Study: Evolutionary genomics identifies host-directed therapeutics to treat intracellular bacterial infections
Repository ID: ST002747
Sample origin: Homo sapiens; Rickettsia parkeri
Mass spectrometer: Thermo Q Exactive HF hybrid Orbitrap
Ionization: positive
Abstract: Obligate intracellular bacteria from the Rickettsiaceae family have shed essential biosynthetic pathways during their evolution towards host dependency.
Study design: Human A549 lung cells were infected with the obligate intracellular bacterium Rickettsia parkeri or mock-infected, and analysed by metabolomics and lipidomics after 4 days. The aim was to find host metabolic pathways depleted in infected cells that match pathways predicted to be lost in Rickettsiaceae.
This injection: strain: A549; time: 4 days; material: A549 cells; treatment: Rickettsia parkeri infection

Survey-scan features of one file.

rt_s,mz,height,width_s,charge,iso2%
441,886.737,7.5e5,7,1,-
442,671.522,1.5e6,4,1,13
442,766.581,1.1e6,36,1,-
442,595.607,1.0e6,5,-,-
442,694.597,1.0e6,5,1,-
442,705.669,7.5e5,5,-,-
442,666.567,6.6e6,5,1,-
442,1158.785,1.8e6,5,1,29
442,812.697,9.2e5,5,-,-
442,667.691,8.7e5,35,1,-
443,638.656,2.3e6,9,1,-
443,626.572,9.3e5,13,-,-
443,631.528,8.2e5,11,-,-
443,680.703,7.4e6,5,1,12
443,694.719,7.1e6,5,1,13
443,668.597,4.0e6,5,1,-
443,628.603,3.3e6,6,1,-
443,878.700,2.6e6,10,1,17
443,685.517,2.1e6,6,1,-
443,733.718,1.9e6,6,1,-
443,651.651,1.5e6,5,-,-
443,666.687,2.0e6,12,-,-
443,747.734,1.6e6,5,1,14
443,647.563,1.0e6,6,1,13
444,643.528,3.5e6,5,-,-
444,692.617,1.5e6,6,-,-
444,615.581,1.1e6,6,1,17
445,695.559,2.0e6,6,1,18
445,844.653,1.3e6,4,1,-
445,748.682,1.2e6,6,-,-
445,652.588,1.2e6,8,-,-
445,657.545,7.6e5,7,1,-
446,857.716,7.4e5,7,-,-
447,656.596,1.7e6,4,1,-
447,672.593,9.9e6,5,1,15
447,634.614,5.9e6,4,1,11
447,677.548,3.7e6,4,1,16
447,765.578,3.3e6,38,-,-
447,655.566,3.1e6,5,1,16
447,686.606,1.9e6,3,1,25
447,780.590,1.7e6,4,1,-
447,848.689,1.5e6,7,1,-
447,653.548,1.4e6,4,1,-
447,944.711,1.2e6,7,1,-
447,772.658,9.3e5,8,1,-
447,721.718,8.8e5,5,1,-
447,825.691,8.4e5,6,-,-
448,759.609,9.0e6,6,-,-
448,803.702,4.1e6,4,1,19
448,820.664,2.5e6,3,1,-
448,665.627,2.2e6,4,1,-
448,631.566,1.4e6,6,1,-
448,660.591,1.0e6,3,1,23
448,648.593,3.2e6,5,1,23
448,616.604,1.8e6,4,1,-
448,692.666,7.9e5,3,1,-
449,863.698,6.8e6,3,1,19
449,894.694,5.3e6,6,1,-
449,814.631,1.2e6,10,-,-
449,608.598,1.1e6,5,1,-
449,886.738,8.3e5,3,-,-
449,798.682,5.9e6,6,1,14
449,620.598,2.1e6,12,-,-
449,867.665,1.2e6,10,-,-
450,827.703,3.4e6,5,-,-
450,831.712,1.3e6,4,-,-
450,899.765,9.3e5,5,-,-
450,1573.299,1.9e6,4,1,61
450,638.609,3.9e6,6,1,-
450,838.184,8.5e5,1,-,-
451,808.621,2.2e6,5,1,-
451,900.667,2.0e6,9,-,-
451,621.602,9.8e5,7,-,-
451,1246.033,9.7e5,5,-,-
451,873.753,4.7e6,6,1,-
451,847.689,2.8e6,7,-,-
451,902.730,2.1e6,7,1,-
451,1234.037,1.0e6,5,2,-
451,902.807,9.6e5,7,-,-
451,838.634,8.6e5,3,-,-
452,301.788,2.2e6,4,-,-
452,1245.025,9.9e5,5,2,-
452,784.622,7.7e6,10,1,-
452,816.121,2.8e6,3,2,-
452,816.299,9.9e5,6,-,-
452,1235.037,9.8e5,5,-,-
452,815.251,9.6e5,4,-,-
453,818.663,8.2e6,5,1,-
453,839.689,4.1e6,7,-,-
453,816.613,3.8e6,6,1,-
453,974.749,3.8e6,6,1,-
453,815.279,3.4e6,4,3,-
453,301.793,3.3e6,7,-,-
453,816.143,2.0e6,6,1,-
453,816.095,1.6e6,3,2,-
453,833.239,1.2e6,5,-,-
453,840.688,3.5e6,6,-,-
453,853.652,2.6e6,6,1,-
453,815.298,2.3e6,4,3,-
453,1576.310,1.3e6,5,-,-
453,901.673,1.3e6,9,-,-
453,834.240,1.1e6,4,-,-
453,1484.235,4.4e6,5,1,55
453,817.019,2.8e6,5,1,-
453,814.361,2.2e6,6,1,-
453,816.071,1.2e6,6,-,-
453,817.103,9.1e5,3,-,-
453,1246.528,8.5e5,2,-,-
454,928.748,3.1e6,6,1,28
454,832.240,1.3e6,4,-,-
454,892.676,5.8e6,5,-,-
454,866.660,2.4e6,9,-,-
454,814.672,2.0e6,6,-,-
454,363.289,1.9e6,5,1,-
454,880.715,1.3e6,14,-,-
454,746.605,1.1e6,6,-,-
454,289.253,9.9e5,4,-,-
454,660.631,9.7e5,8,-,-
454,822.289,8.3e5,3,-,-
454,1210.824,7.9e5,12,-,-
455,341.305,8.7e6,5,1,-
455,854.701,7.0e6,20,1,20
455,690.603,6.5e6,8,1,30
455,760.621,5.2e6,7,1,15
455,647.561,3.5e6,4,1,-
455,685.518,3.5e6,3,1,-
455,918.691,1.9e6,4,1,-
455,748.683,1.7e6,5,1,-
455,1316.097,8.9e5,3,1,-
455,1392.207,8.4e5,3,-,-
456,920.711,9.3e6,6,1,-
456,893.679,3.0e6,5,-,-
456,1224.068,2.1e6,3,1,-
456,1250.084,1.2e6,3,1,-
456,946.724,1.2e6,8,1,-
456,616.603,7.6e5,5,-,-
456,695.559,7.4e5,5,-,-
456,646.613,6.2e6,4,1,-
456,1132.044,3.7e6,4,1,31
456,634.614,3.1e6,4,1,-
456,786.636,2.3e6,10,1,-
456,716.618,2.1e6,6,1,-
456,1127.088,1.4e6,4,1,-
456,789.619,7.6e5,4,-,-
457,563.540,9.0e6,5,1,6
457,537.524,6.4e6,3,1,8
457,1158.060,6.4e6,4,1,34
457,313.274,6.3e6,5,1,-
457,548.504,3.7e6,7,1,-
457,572.561,2.8e6,2,1,-
457,1153.104,2.7e6,4,1,29
457,686.606,1.6e6,4,1,-
457,236.168,8.8e5,16,-,-
457,652.588,7.7e5,6,1,-
457,790.667,1.7e6,5,1,-
457,742.635,1.3e6,5,1,-
457,619.505,7.8e5,4,-,-
458,766.656,1.2e6,6,-,-
458,879.704,9.8e5,6,-,-
458,852.645,1.7e6,6,-,-
459,666.638,4.9e6,6,1,13
459,895.698,1.4e6,6,-,-
459,915.797,1.2e6,6,1,-
459,1431.216,8.5e5,5,1,51
459,792.673,7.8e5,5,1,-
459,648.629,7.9e6,5,1,12
459,1184.076,4.3e6,5,1,40
459,826.632,1.7e6,5,1,-
459,929.813,1.6e6,6,1,-
459,1179.120,1.5e6,5,1,-
459,264.269,1.3e6,5,1,-
459,780.627,1.2e6,5,1,-
459,684.650,8.8e5,5,1,-
459,846.719,8.5e5,4,1,-
459,674.608,3.9e6,5,1,16
459,614.572,3.4e6,5,1,11
459,657.582,1.6e6,5,1,18
459,636.593,9.6e5,5,1,20
459,1150.813,8.1e5,4,1,32
460,619.528,3.6e6,5,1,10
460,607.566,2.6e6,7,1,-
460,624.593,2.3e6,7,1,-
460,1200.070,1.8e6,4,1,28
460,589.555,1.1e6,5,-,-
460,817.690,1.7e6,3,1,-
460,679.564,1.3e6,5,1,-
460,1210.091,1.1e6,4,1,32
461,537.536,1.8e6,56,-,-
461,629.549,2.6e6,6,1,-
462,1226.087,2.9e6,4,1,38
462,1242.081,7.8e5,4,1,41
462,339.289,2.3e6,8,1,-
462,367.321,1.0e6,8,1,-
463,683.559,3.2e6,5,1,13
463,1268.097,2.5e6,4,1,35
463,661.517,1.7e6,6,1,17
463,1252.100,1.6e6,4,1,36
463,678.604,6.9e6,5,1,11
463,605.551,1.5e6,5,1,-
463,1294.108,1.3e6,4,1,48
463,724.682,1.2e6,4,1,13
463,671.560,6.4e6,10,1,12
463,687.533,8.4e5,13,1,-
464,647.459,4.0e6,5,1,11
464,686.609,9.7e5,5,-,-
464,844.733,1.2e6,6,1,-
464,824.690,7.5e5,10,-,-
465,860.696,2.8e6,5,1,18
465,1293.163,1.9e6,3,1,34
465,631.567,1.1e6,11,1,-
465,850.628,7.9e5,5,-,-
465,838.714,6.6e6,5,1,-
465,664.624,4.7e6,5,1,-
465,647.617,9.2e5,5,-,-
466,722.721,8.9e5,5,-,-
466,580.603,2.2e6,5,1,10
466,693.688,1.1e6,6,1,-
466,301.789,7.3e5,2,-,-
467,764.575,6.3e6,178,-,-
467,646.614,1.7e6,6,-,-
467,840.716,1.0e6,5,-,-
467,735.734,9.0e6,6,1,16
467,802.633,8.9e6,7,1,15
467,749.750,8.5e6,6,1,16
467,706.682,4.6e6,6,1,13
467,878.663,2.7e6,5,1,22
467,1318.234,2.2e6,5,1,32
467,721.718,1.6e6,5,-,-
467,692.667,1.1e6,5,-,-
467,612.608,1.1e6,5,1,-
467,686.582,9.8e5,5,1,-
467,1296.252,7.6e5,4,1,42
467,794.687,4.8e6,6,1,16
467,264.268,2.0e6,5,1,-
467,1482.302,1.5e6,5,1,49
467,816.705,1.4e6,10,-,-
467,829.685,1.1e6,2,-,-
467,1292.218,8.7e5,5,-,-
467,855.664,8.7e5,8,-,-
468,635.617,1.1e6,8,-,-
468,692.619,2.9e6,9,-,-
468,1076.790,8.9e5,8,1,-
469,858.693,2.0e6,12,1,-
470,604.603,7.4e6,5,1,-
470,709.718,2.2e6,6,1,15
470,852.648,8.1e6,5,1,26
470,644.596,6.0e6,6,1,8
470,652.624,4.7e6,5,1,34
470,723.734,2.3e6,6,1,14
470,634.614,2.1e6,9,-,-
470,636.629,1.4e6,6,1,-
470,693.623,1.3e6,10,1,-
470,680.667,1.2e6,6,-,-
470,606.619,7.3e6,5,1,12
470,719.739,4.4e6,6,1,12
470,733.755,3.5e6,6,1,-
470,674.608,1.7e6,7,1,-
470,881.720,1.5e6,7,-,-
470,690.687,1.2e6,6,1,-
470,628.601,9.2e5,4,-,-
471,693.723,1.7e6,5,1,-
471,707.737,1.2e6,5,1,13
472,854.701,8.6e6,7,1,-
472,828.686,7.8e6,8,-,-
472,674.645,5.9e6,6,1,11
472,880.716,2.4e6,7,-,-
472,656.635,1.5e6,6,1,-
472,884.711,3.7e6,6,1,18
472,851.701,3.0e6,4,-,-
472,696.627,2.7e6,5,1,11
472,922.726,2.3e6,7,1,18
472,852.689,1.4e6,11,-,-
472,761.750,1.0e6,4,1,-
472,832.722,8.8e5,4,-,-
472,775.766,8.3e5,6,1,16
472,732.699,7.8e5,4,1,-
473,824.692,9.7e5,8,1,-
476,824.616,1.1e6,6,1,-
476,804.684,5.9e6,6,1,16
477,856.716,7.2e6,7,1,11
477,842.709,3.9e6,5,1,14
477,859.731,1.0e6,5,1,18
478,864.690,2.8e6,5,1,16
478,882.731,1.4e6,8,1,-
478,718.635,8.2e5,12,-,-
479,655.564,2.8e6,5,1,10
479,650.609,2.4e6,5,1,-
479,633.582,1.4e6,5,1,11
481,697.575,3.4e6,5,1,12
481,651.648,9.1e5,6,-,-
481,836.695,7.8e5,5,1,-
481,814.714,7.6e5,6,-,-
482,692.619,4.4e6,6,1,13
483,624.637,1.2e6,13,1,10
483,922.726,1.7e6,7,1,-
484,800.689,9.3e5,7,1,17
484,808.620,7.8e5,6,1,-
484,670.611,3.9e6,6,1,-
484,630.619,2.3e6,6,1,-
484,906.260,1.5e6,5,1,77
484,735.734,1.5e6,6,1,-
485,786.638,3.4e6,7,1,-
485,749.750,2.1e6,6,1,-
485,812.654,1.3e6,8,1,20
485,706.683,1.2e6,6,1,-
487,662.645,3.8e6,5,1,13
487,684.627,1.6e6,5,1,13
487,644.635,1.2e6,5,1,-
487,849.699,1.2e6,6,-,-
487,692.656,8.9e5,5,1,-
487,763.766,7.5e5,5,1,17
487,826.713,3.0e6,5,1,15
487,744.651,8.6e5,6,1,19
487,816.648,8.6e5,7,1,-
487,894.692,2.2e6,12,1,-
487,669.656,7.4e5,7,1,-
488,646.650,8.8e5,5,1,-
489,618.619,4.8e6,5,1,-
489,658.611,4.3e6,6,1,11
489,848.697,2.7e6,7,-,-
489,767.760,2.4e6,6,1,-
489,737.750,2.1e6,6,1,-
489,723.734,2.0e6,5,1,14
489,753.745,1.8e6,5,1,17
489,694.683,1.7e6,5,1,12
489,1354.255,1.2e6,5,1,50
489,724.693,1.2e6,5,1,-
489,1324.245,9.0e5,4,1,47
490,846.695,8.4e6,5,1,-
490,707.739,1.0e6,5,1,12
491,920.708,4.1e6,6,1,-
491,924.742,3.3e6,10,1,20
491,620.634,3.2e6,5,1,11
491,956.780,1.1e6,4,1,20
491,868.676,7.3e5,6,-,-
491,865.714,3.2e6,5,1,15
491,788.651,8.3e5,11,1,-
495,923.729,7.8e5,6,-,-
495,583.567,1.3e6,4,1,-
496,605.549,5.9e6,5,1,9
496,856.724,4.1e6,5,1,16
496,878.706,3.4e6,5,1,16
496,1188.108,2.7e6,5,1,36
496,854.664,1.1e6,5,1,-
497,1214.124,1.3e6,5,1,36
498,631.564,1.9e6,8,1,-
499,668.619,1.2e6,8,1,11
499,673.575,1.7e6,7,1,-
501,694.635,3.9e6,7,1,13
501,699.591,3.4e6,6,1,12
501,856.679,3.1e6,6,1,16
501,878.659,7.7e5,6,1,-
502,657.580,9.3e5,6,1,-
503,734.714,9.0e5,5,1,-
503,698.643,5.6e6,5,1,-
503,763.765,1.8e6,5,1,-
503,852.646,1.7e6,6,1,-
503,725.606,1.3e6,6,1,14
503,720.651,2.3e6,8,1,18
503,777.781,1.9e6,6,1,-
503,630.617,7.4e5,6,1,-
504,709.753,1.2e6,5,-,-
504,662.645,8.6e5,9,-,-
504,695.739,1.4e6,5,1,15
505,830.664,7.9e6,6,1,-
505,608.634,6.2e6,5,1,11
505,658.650,3.8e6,5,1,-
505,862.711,2.4e6,6,1,-
505,1348.280,1.1e6,4,1,32
505,856.717,3.9e6,6,1,-
505,710.757,7.4e5,5,1,-
506,840.729,3.9e6,5,1,17
506,882.732,3.6e6,7,1,-
506,660.665,3.8e6,5,1,-
506,880.678,1.4e6,5,1,23
506,1300.282,1.1e6,5,1,44
506,860.706,8.3e5,5,-,-
507,264.268,1.3e6,5,1,-
507,708.698,3.8e6,6,1,-
507,680.655,1.3e6,5,1,-
507,688.601,1.3e6,6,-,-
507,695.703,1.2e6,5,1,19
507,747.771,1.1e6,5,1,18
507,737.749,9.2e6,6,1,17
507,1322.265,4.5e6,5,1,46
507,723.733,1.8e6,6,1,20
507,912.741,1.1e6,6,1,-
507,761.786,9.6e5,5,1,-
508,694.682,1.2e6,5,-,-
509,735.770,5.1e6,11,1,-
509,721.755,5.8e6,11,1,11
509,656.632,2.6e6,11,1,-
509,885.751,1.2e6,7,-,-
509,887.728,8.6e5,6,-,-
510,858.731,3.4e6,7,1,15
510,1030.806,8.3e5,7,1,26
510,692.703,1.4e6,6,1,-
511,886.722,1.4e6,6,-,-
511,884.746,2.2e6,7,-,-
512,980.279,1.6e6,5,1,93
